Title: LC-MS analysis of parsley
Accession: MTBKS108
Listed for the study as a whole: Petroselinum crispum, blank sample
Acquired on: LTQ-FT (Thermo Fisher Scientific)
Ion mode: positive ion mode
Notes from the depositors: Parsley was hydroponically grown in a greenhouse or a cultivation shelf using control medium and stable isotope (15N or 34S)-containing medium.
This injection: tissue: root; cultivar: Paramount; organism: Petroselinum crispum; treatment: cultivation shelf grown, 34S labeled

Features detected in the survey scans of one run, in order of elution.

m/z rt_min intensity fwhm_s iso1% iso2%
435.1293 36.33 1.8e4 43 - -
434.1286 36.33 1.7e4 33 - -
312.1647 36.33 1.6e4 32 - -
541.2616 36.43 5.9e4 22 30 -
480.1337 36.43 5.5e4 29 - -
425.0922 36.43 2.0e4 47 - -
487.1929 36.51 1.2e5 21 - -
325.1386 36.51 2.4e4 24 - -
679.2426 36.59 5.5e4 26 - -
680.2408 36.59 4.3e4 24 33 -
663.2103 36.59 4.3e4 19 - -
525.1912 36.59 3.9e4 21 - -
684.2728 36.59 3.0e4 30 38 -
534.1814 36.59 2.2e4 27 - -
727.2070 36.68 1.7e5 24 32 -
591.1915 36.75 1.4e5 26 29 10
411.1125 36.75 7.3e4 26 16 -
791.1989 36.75 3.0e4 20 - -
777.2029 36.75 2.6e4 17 - -
806.1576 36.75 2.5e4 20 - -
775.2222 36.75 1.8e4 20 - -
562.0717 36.75 1.4e4 68 - -
807.1630 36.82 3.0e4 20 - -
577.1540 36.82 2.1e4 22 - -
380.1908 36.88 3.2e4 25 - -
622.2355 36.88 2.3e4 17 - -
450.1946 36.88 1.6e4 36 - -
962.2437 36.88 1.6e4 27 - -
605.2065 36.88 1.3e4 29 - -
747.0928 36.88 1.3e4 101 - -
444.1865 36.95 3.4e4 21 - -
506.1612 36.95 2.8e4 34 - -
372.1285 36.95 1.8e4 35 - -
381.1756 36.95 1.4e4 20 - -
480.2434 37.02 4.0e4 48 19 -
538.2123 37.02 2.6e4 26 - -
247.0962 37.02 2.6e4 21 - -
544.1739 37.02 2.3e4 25 - -
461.1251 37.10 5.0e4 26 - -
536.1972 37.17 8.0e4 38 31 -
492.2062 37.17 2.7e4 26 - -
505.1918 37.17 2.2e4 29 - -
711.2588 37.17 2.1e4 18 - -
660.8167 37.25 1.5e5 21 75 -
751.2284 37.25 1.3e5 22 38 -
589.1761 37.25 6.3e4 22 32 -
614.3130 37.25 2.2e4 67 - -
520.1733 37.25 2.1e4 22 - -
475.1445 37.25 1.6e4 16 - -
472.1814 37.25 1.6e4 15 - -
573.1619 37.25 1.3e4 39 - -
448.2173 37.32 9.4e4 22 19 -
295.1022 37.32 3.3e4 15 - -
441.1147 37.32 3.1e4 22 - -
447.1581 37.32 3.0e4 22 - -
456.0716 37.32 2.9e4 22 - -
425.1434 37.32 2.8e4 16 - -
403.1590 37.32 2.3e4 27 - -
858.2245 37.32 2.3e4 15 - -
532.2017 37.32 1.9e4 18 - -
1120.6179 37.32 1.3e4 51 - -
538.2850 37.37 7.4e4 18 - -
464.2118 37.37 3.5e4 13 - -
562.9530 37.37 2.0e4 141 - -
964.8267 37.37 1.9e4 169 - -
393.1509 37.37 1.8e4 22 - -
614.7400 37.37 1.6e4 110 91 -
519.1702 37.41 8.1e4 32 - -
398.1079 37.41 2.7e4 33 - -
489.1739 37.41 2.1e4 27 - -
465.2381 37.41 1.9e4 25 - -
471.2428 37.41 1.6e4 33 - -
534.1808 37.47 3.2e4 28 - -
425.0920 37.47 3.0e4 30 - -
517.1545 37.47 3.0e4 28 32 -
219.0286 37.47 1.3e4 18 - -
358.1116 37.55 1.6e5 21 15 -
697.1605 37.55 1.3e5 25 33 -
425.1745 37.55 7.7e4 24 - -
896.3153 37.55 4.2e4 18 - -
340.1015 37.55 3.9e4 17 - -
482.2592 37.55 2.9e4 28 - -
322.0910 37.55 2.9e4 18 - -
470.2333 37.55 2.6e4 21 - -
528.1920 37.55 1.9e4 25 - -
675.7519 37.55 1.4e4 131 - -
625.1706 37.55 1.4e4 20 - -
519.2437 37.65 9.5e4 17 - -
341.1377 37.65 5.8e4 53 23 17
387.2014 37.65 4.1e4 22 - -
359.1487 37.65 3.7e4 53 - -
577.1673 37.65 2.7e4 53 - -
506.1944 37.65 1.9e4 24 - -
578.2085 37.65 1.8e4 40 - -
639.1698 37.65 1.4e4 28 - -
478.1916 37.72 9.1e4 30 26 -
339.0920 37.72 4.4e4 34 - -
584.2704 37.72 3.2e4 53 - -
461.1656 37.72 2.6e4 30 - -
481.1707 37.72 2.5e4 30 - -
